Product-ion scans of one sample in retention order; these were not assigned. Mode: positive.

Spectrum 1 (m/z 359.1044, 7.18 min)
#m/z | norm. int.
91.0507 | 4
93.0678 | 4
103.0517 | 5
119.0535 | 4
121.0641 | 15
147.0441 | 100
148.0477 | 16
149.0601 | 38
159.0427 | 12
165.0531 | 25
166.0553 | 7
175.0423 | 4
177.0524 | 41
178.0543 | 5
195.0657 | 8
277.0875 | 4
295.0939 | 3

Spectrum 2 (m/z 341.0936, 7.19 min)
#m/z | norm. int.
97.0259 | 4
105.0719 | 9
107.0479 | 14
119.0501 | 6
119.1507 | 5
121.0666 | 5
125.0202 | 5
131.0451 | 6
147.0444 | 100
148.0456 | 14
159.0453 | 14
163.0430 | 4
165.0493 | 16
175.0383 | 27
176.0484 | 5
177.0552 | 56
178.0611 | 5
187.1145 | 5
197.0992 | 6
203.0287 | 4
209.0908 | 9
221.1067 | 5
225.1208 | 5
249.0869 | 11
254.0908 | 5
267.1139 | 5
277.0841 | 16
295.0968 | 7

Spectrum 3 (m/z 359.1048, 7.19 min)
#m/z | norm. int.
91.0533 | 5
105.0845 | 3
107.0484 | 8
119.0460 | 5
120.0526 | 3
121.0673 | 11
131.0437 | 4
147.0438 | 100
147.1261 | 2
148.0451 | 7
149.0598 | 28
150.0654 | 4
151.0766 | 3
159.0448 | 4
165.0552 | 16
177.0535 | 41
178.0609 | 4
195.0611 | 3
208.0671 | 2
233.1064 | 3
249.0790 | 3
261.0852 | 2
277.0852 | 3
295.0921 | 5
323.0828 | 3
340.2840 | 3
341.0950 | 3

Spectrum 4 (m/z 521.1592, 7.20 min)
#m/z | norm. int.
121.0672 | 5
147.0429 | 100
148.0495 | 9
149.0581 | 20
151.0717 | 5
165.0536 | 28
167.0750 | 7
177.0565 | 40
178.0578 | 5
179.0725 | 21
195.0620 | 10
197.0818 | 14
247.0947 | 5
250.0921 | 4
260.2226 | 4
339.1197 | 4
341.1125 | 11
361.0871 | 5

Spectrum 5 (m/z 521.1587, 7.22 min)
#m/z | norm. int.
121.0292 | 4
147.0443 | 100
148.0429 | 12
149.0622 | 9
151.0759 | 9
161.0609 | 5
165.0526 | 40
165.1084 | 10
167.0675 | 8
177.0563 | 48
178.0545 | 8
179.0736 | 30
195.0680 | 18
197.0779 | 12
291.0827 | 5
324.0905 | 5
341.1040 | 19
342.1514 | 4
343.1108 | 8
359.1165 | 8

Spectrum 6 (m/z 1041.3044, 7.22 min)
#m/z | norm. int.
147.0434 | 50
165.0536 | 11
177.0563 | 9
178.0599 | 5
195.0649 | 11
329.0878 | 4
341.0983 | 100
342.1036 | 25
342.1635 | 4
343.1057 | 6
359.1111 | 77
360.1141 | 18
360.1859 | 7
361.1092 | 5
361.1665 | 4
521.1725 | 5

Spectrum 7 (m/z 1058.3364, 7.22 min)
#m/z | norm. int.
147.0441 | 17
195.0615 | 9
309.1136 | 5
341.1024 | 41
341.1541 | 13
342.0956 | 10
359.1132 | 100
359.2659 | 7
360.1152 | 18
361.1173 | 7
375.0909 | 7
521.1608 | 19
522.1664 | 9
539.2515 | 5

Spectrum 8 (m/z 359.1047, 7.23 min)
#m/z | norm. int.
105.0708 | 3
119.0483 | 5
121.0653 | 14
131.0479 | 3
133.0643 | 4
147.0437 | 100
148.0484 | 7
149.0588 | 35
150.0585 | 4
159.0459 | 7
165.0555 | 19
177.0556 | 33
178.0623 | 3
195.0649 | 4
251.1036 | 2
277.0869 | 2
295.0946 | 3
305.0795 | 3

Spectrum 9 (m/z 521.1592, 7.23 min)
#m/z | norm. int.
119.0590 | 5
121.0770 | 4
130.0833 | 4
135.0797 | 4
145.0467 | 5
147.0443 | 100
147.1008 | 5
148.0482 | 11
149.0587 | 20
165.0542 | 48
166.0604 | 5
167.0661 | 9
177.0518 | 52
178.0575 | 4
179.0705 | 28
195.0650 | 15
196.0604 | 5
197.0792 | 18
197.1636 | 9
323.1051 | 6
341.1008 | 22
342.0944 | 8

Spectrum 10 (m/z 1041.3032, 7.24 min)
#m/z | norm. int.
147.0435 | 48
148.0541 | 3
165.0512 | 12
177.0535 | 10
195.0673 | 21
265.3108 | 3
309.0923 | 5
321.1211 | 3
339.0841 | 3
341.1013 | 69
342.1080 | 21
359.1112 | 100
360.1147 | 21
361.1337 | 6
503.1871 | 3
521.1723 | 6

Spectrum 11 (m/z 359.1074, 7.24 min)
#m/z | norm. int.
65.0412 | 2
91.0548 | 4
105.0706 | 4
119.0494 | 4
121.0632 | 16
122.0658 | 2
131.0472 | 4
147.0437 | 100
148.0453 | 10
149.0589 | 39
150.0595 | 4
159.0435 | 5
165.0536 | 19
166.0568 | 4
175.0383 | 2
177.0550 | 40
178.0556 | 7
195.0690 | 6
235.0679 | 3
247.0623 | 2
249.0920 | 4
253.0904 | 2

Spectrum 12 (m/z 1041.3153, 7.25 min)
#m/z | norm. int.
147.0431 | 40
148.0467 | 3
165.0513 | 25
167.0689 | 4
177.0530 | 17
195.0621 | 17
310.0922 | 4
313.2481 | 3
341.1020 | 93
342.1029 | 18
343.1026 | 5
359.1111 | 100
360.1145 | 16
503.1639 | 4
503.4466 | 3
521.1892 | 6
523.1840 | 3

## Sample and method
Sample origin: Eremophila tietkensii
MS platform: micrOTOF-Q II
Preparation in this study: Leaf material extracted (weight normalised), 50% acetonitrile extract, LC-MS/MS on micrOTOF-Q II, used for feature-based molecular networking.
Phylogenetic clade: h11
Material: leaf extract
Setting: eremean
Study: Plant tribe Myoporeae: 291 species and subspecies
